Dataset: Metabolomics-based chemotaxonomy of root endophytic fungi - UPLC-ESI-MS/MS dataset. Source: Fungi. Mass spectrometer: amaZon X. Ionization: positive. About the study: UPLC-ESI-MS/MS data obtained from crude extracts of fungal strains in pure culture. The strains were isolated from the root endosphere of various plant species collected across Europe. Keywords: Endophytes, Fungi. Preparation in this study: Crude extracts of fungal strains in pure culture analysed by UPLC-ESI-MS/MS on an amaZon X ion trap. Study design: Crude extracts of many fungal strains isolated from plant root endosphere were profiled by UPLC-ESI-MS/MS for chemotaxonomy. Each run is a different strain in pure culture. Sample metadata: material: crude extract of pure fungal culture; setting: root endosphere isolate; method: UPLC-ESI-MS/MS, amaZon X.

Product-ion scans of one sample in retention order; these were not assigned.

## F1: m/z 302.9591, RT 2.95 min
dominant: [285.101]
intermediate: [283.054 / 284.086]
minor: [195.055 / 258.103 / 265.097 / 267.100 / 278.795 / 280.848 / 286.086]

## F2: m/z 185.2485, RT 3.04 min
dominant: [141.987 / 159.994]
intermediate: [141.018 / 143.923 / 150.959 / 154.915 / 164.894 / 166.021 / 167.101 / 175.897]

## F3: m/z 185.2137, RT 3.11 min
dominant: [141.968]
intermediate: [141.018 / 143.088 / 155.102 / 159.929 / 163.897 / 165.012 / 167.119]
minor: [177.994]

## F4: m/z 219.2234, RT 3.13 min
dominant: [191.014 / 199.165 / 201.127]
intermediate: [140.978 / 157.121 / 170.790 / 180.147 / 194.888 / 200.073 / 215.878]

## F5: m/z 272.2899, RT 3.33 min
dominant: [140.143 / 172.141 / 252.999 / 255.073]
intermediate: [115.076 / 196.990 / 225.263 / 229.178 / 251.874 / 254.031]

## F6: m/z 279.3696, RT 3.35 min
dominant: [208.044 / 219.050 / 259.163 / 261.057]
intermediate: [149.031 / 177.044 / 220.002 / 233.062 / 260.113 / 263.976]

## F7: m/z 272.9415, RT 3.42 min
dominant: [255.084]
intermediate: [195.051 / 237.041 / 256.017]
minor: [140.160 / 144.088 / 209.074 / 253.175 / 254.044 / 254.273]

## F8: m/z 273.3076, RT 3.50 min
dominant: [255.074]
intermediate: [144.059 / 195.027 / 225.038 / 237.083 / 253.100 / 256.061]
minor: [209.061 / 215.060 / 254.218]

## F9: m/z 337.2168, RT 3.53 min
dominant: [319.190]
intermediate: [236.009 / 318.120 / 320.135]
minor: [263.073 / 277.099 / 292.117 / 301.153 / 305.135 / 317.013]

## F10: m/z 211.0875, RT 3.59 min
dominant: [183.104]
intermediate: [132.968 / 155.099 / 165.107 / 184.178 / 185.928 / 191.089 / 191.896 / 193.079 / 194.135]

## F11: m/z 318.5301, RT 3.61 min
dominant: [300.122]
intermediate: [138.038 / 147.077 / 153.049 / 219.023 / 256.100 / 258.156 / 274.089 / 276.143 / 301.115]

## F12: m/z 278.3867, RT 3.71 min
dominant: [207.088 / 221.140 / 222.088]
minor: [180.112 / 204.087 / 208.044 / 223.110 / 230.112 / 260.201 / 263.132]

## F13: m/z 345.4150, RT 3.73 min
dominant: [313.075]
intermediate: [169.054 / 314.055 / 327.092]
minor: [256.053 / 326.112 / 328.104]

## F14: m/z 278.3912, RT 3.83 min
dominant: [222.124]
intermediate: [166.000 / 207.111 / 219.923 / 221.125 / 244.071 / 258.100 / 259.070 / 260.298]
minor: [260.027]

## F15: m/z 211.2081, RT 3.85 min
dominant: [183.118 / 193.101 / 194.067]
intermediate: [127.036 / 155.112 / 166.069 / 173.178 / 179.040 / 191.193]
minor: [190.049]

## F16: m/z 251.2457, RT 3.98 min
dominant: [207.054 / 232.091 / 233.118]
intermediate: [189.036 / 191.090 / 209.008 / 219.079 / 221.143 / 231.058 / 235.950]

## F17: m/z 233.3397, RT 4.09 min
dominant: [191.045]
intermediate: [187.025 / 215.013]
minor: [196.981]

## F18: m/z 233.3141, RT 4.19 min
dominant: [191.024]
intermediate: [157.111 / 173.022 / 187.045 / 203.043 / 213.068 / 214.997]
minor: [138.057 / 160.025 / 203.989]

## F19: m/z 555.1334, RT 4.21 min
dominant: [467.261 / 491.242 / 511.183 / 517.066 / 536.151]
intermediate: [311.991 / 450.178 / 495.110 / 495.963 / 512.272]

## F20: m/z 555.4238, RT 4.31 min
dominant: [491.244 / 493.136 / 508.955 / 511.095 / 525.129 / 532.470 / 536.987 / 537.196 / 537.978 / 539.164]

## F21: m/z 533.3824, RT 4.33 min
dominant: [268.117 / 445.296 / 471.089 / 472.084 / 489.206 / 497.970 / 512.918 / 515.085 / 516.130 / 517.256]

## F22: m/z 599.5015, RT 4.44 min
dominant: [344.079 / 356.123 / 537.188 / 552.962 / 555.189 / 563.162 / 580.153 / 581.083]
intermediate: [265.022 / 511.163]

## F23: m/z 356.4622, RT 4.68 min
dominant: [338.199]
intermediate: [189.169 / 339.183]
minor: [147.144 / 190.152 / 205.122 / 260.241 / 278.163]

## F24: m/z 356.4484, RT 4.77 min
dominant: [338.177]
intermediate: [189.115 / 339.192]
minor: [133.128 / 190.102 / 278.138]

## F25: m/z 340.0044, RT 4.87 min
dominant: [280.209 / 322.210]
intermediate: [262.149 / 281.178 / 320.203 / 323.206]
minor: [189.059 / 260.158 / 321.168 / 321.330]

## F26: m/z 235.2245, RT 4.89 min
dominant: [177.149 / 191.053 / 217.123]
intermediate: [163.090 / 173.134 / 175.042 / 175.991 / 189.113 / 205.157 / 215.016]

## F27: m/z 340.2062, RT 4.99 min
dominant: [320.163]
intermediate: [189.177 / 222.095 / 223.077 / 260.223 / 278.083 / 321.131]
minor: [261.176 / 280.201 / 322.122]

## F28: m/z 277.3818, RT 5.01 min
dominant: [207.043]
intermediate: [258.113 / 258.972 / 260.101]
minor: [165.042 / 178.084 / 189.928 / 217.107 / 218.971 / 265.063]

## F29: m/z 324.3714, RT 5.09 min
dominant: [304.970 / 306.190 / 306.952]
intermediate: [184.067]
minor: [117.094 / 123.066 / 131.138 / 275.034 / 277.009 / 304.219]

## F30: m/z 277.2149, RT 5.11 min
dominant: [165.078 / 258.122 / 259.158]
intermediate: [203.019 / 205.092 / 207.084 / 231.077 / 239.170 / 257.147 / 260.004]

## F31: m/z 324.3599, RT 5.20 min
dominant: [304.998 / 306.209]
intermediate: [184.153 / 203.082 / 249.133 / 307.103]
minor: [222.159 / 245.186 / 262.224 / 288.168]

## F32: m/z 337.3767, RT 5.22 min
dominant: [222.049 / 319.074 / 320.175]
intermediate: [189.138 / 207.069 / 260.187 / 290.178 / 291.069]
minor: [133.110 / 277.127]

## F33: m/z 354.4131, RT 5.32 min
dominant: [336.153]
intermediate: [189.132 / 276.114]
minor: [190.229 / 277.197 / 337.135]

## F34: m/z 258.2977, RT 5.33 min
dominant: [157.120 / 169.055 / 197.109 / 199.097 / 214.137 / 238.210 / 242.132 / 243.048]
intermediate: [213.152 / 239.174]

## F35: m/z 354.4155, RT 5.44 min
dominant: [336.177]
intermediate: [189.125 / 276.189 / 337.155]
minor: [218.971 / 275.926 / 277.184 / 307.057 / 335.182]

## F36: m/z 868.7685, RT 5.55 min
dominant: [722.401]
intermediate: [414.320 / 723.385]
minor: [378.318 / 396.325 / 415.315 / 724.371 / 850.447 / 851.456 / 866.492]

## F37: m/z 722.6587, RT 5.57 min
dominant: [576.333]
intermediate: [398.283 / 414.333 / 415.325 / 577.404 / 578.356 / 704.322]
minor: [396.239 / 412.381 / 720.334]

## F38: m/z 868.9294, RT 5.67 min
dominant: [722.426 / 723.390]
intermediate: [414.307 / 724.421 / 850.472 / 851.450 / 866.468]
minor: [378.309 / 380.285 / 415.308]

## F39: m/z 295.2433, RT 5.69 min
dominant: [101.065 / 261.067 / 265.108 / 275.157 / 276.119]
intermediate: [217.136 / 256.979 / 259.021 / 266.107 / 277.153]

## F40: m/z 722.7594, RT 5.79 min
dominant: [398.322 / 560.344 / 561.345]
intermediate: [380.315 / 399.276]
minor: [562.307 / 576.347 / 590.145 / 704.404 / 705.268]

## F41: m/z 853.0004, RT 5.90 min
dominant: [706.411 / 707.402]
intermediate: [398.309 / 708.417]
minor: [367.327 / 399.350 / 560.368]

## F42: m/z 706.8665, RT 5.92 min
dominant: [398.314 / 560.321]
intermediate: [561.311 / 562.381]
minor: [297.178 / 366.263 / 380.316 / 399.334 / 539.615]

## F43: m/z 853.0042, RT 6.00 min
dominant: [706.431]
intermediate: [398.366 / 707.402 / 708.383]
minor: [380.363 / 399.320]

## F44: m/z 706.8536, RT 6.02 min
dominant: [560.368]
intermediate: [398.317 / 561.311]
minor: [366.350 / 380.294 / 381.295 / 399.330 / 562.244 / 704.312]

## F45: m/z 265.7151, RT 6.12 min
dominant: [137.055 / 155.074 / 193.062]
intermediate: [109.112 / 175.081 / 191.093 / 208.075]
minor: [165.059 / 177.062 / 194.103]

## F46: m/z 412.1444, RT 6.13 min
dominant: [395.203 / 410.247]
intermediate: [225.115 / 369.367 / 382.348 / 392.057 / 392.274 / 394.248 / 396.258 / 397.293]

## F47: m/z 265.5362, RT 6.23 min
dominant: [137.038 / 155.050 / 193.058]
intermediate: [109.106 / 175.053 / 187.134 / 191.061 / 247.073]
minor: [156.087 / 215.148]

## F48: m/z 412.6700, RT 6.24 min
dominant: [397.262 / 410.258]
intermediate: [173.146 / 206.166 / 267.152 / 382.259 / 394.275 / 395.247 / 396.250 / 398.262]

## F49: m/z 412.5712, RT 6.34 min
dominant: [394.226 / 397.288]
intermediate: [171.099 / 173.131 / 204.091 / 267.147 / 369.223 / 393.119 / 396.182 / 398.322]

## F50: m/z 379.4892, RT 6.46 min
dominant: [361.175]
intermediate: [360.212 / 362.189]
minor: [157.068 / 219.087 / 249.110 / 312.979 / 342.171 / 343.149 / 363.180]

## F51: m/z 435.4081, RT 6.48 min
dominant: [123.108 / 416.182 / 417.250]
intermediate: [308.099 / 335.905 / 375.201 / 389.205 / 399.196 / 415.265 / 418.219]

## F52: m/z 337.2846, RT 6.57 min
dominant: [222.048 / 319.075]
intermediate: [207.045 / 277.079 / 291.071 / 320.049]
minor: [203.085 / 217.027 / 221.078 / 223.045]

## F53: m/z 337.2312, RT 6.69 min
dominant: [222.050 / 319.069]
intermediate: [207.076 / 277.080 / 291.133 / 317.196 / 318.191]
minor: [223.082 / 305.045 / 320.123]

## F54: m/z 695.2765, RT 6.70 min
dominant: [359.098]
intermediate: [360.081 / 367.065 / 416.296 / 417.231 / 631.162 / 675.350 / 676.192 / 677.163 / 678.344]

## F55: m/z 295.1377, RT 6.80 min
dominant: [277.148]
intermediate: [109.147 / 137.100 / 147.088 / 155.069 / 175.081 / 189.093 / 193.072 / 208.082 / 217.121]

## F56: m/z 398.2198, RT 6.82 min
dominant: [157.100 / 253.175 / 327.264 / 378.227 / 382.277 / 383.302 / 396.335]
intermediate: [126.094 / 380.230 / 381.192]

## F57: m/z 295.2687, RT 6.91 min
dominant: [109.136 / 155.084 / 193.069]
intermediate: [125.085 / 137.068 / 153.052 / 189.167 / 207.121 / 263.111 / 277.146]

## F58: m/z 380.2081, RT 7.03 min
dominant: [360.235 / 362.240]
intermediate: [213.082 / 279.141 / 283.130 / 332.234 / 343.109 / 344.169 / 361.197 / 363.202]

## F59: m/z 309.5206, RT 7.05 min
dominant: [259.095 / 277.118]
intermediate: [147.091 / 169.097 / 203.105 / 249.011 / 273.101 / 290.133 / 291.169 / 292.152]

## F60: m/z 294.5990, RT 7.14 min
dominant: [209.081]
intermediate: [109.115 / 137.122 / 155.055 / 183.058 / 193.063 / 207.109 / 210.102 / 261.104 / 275.141]
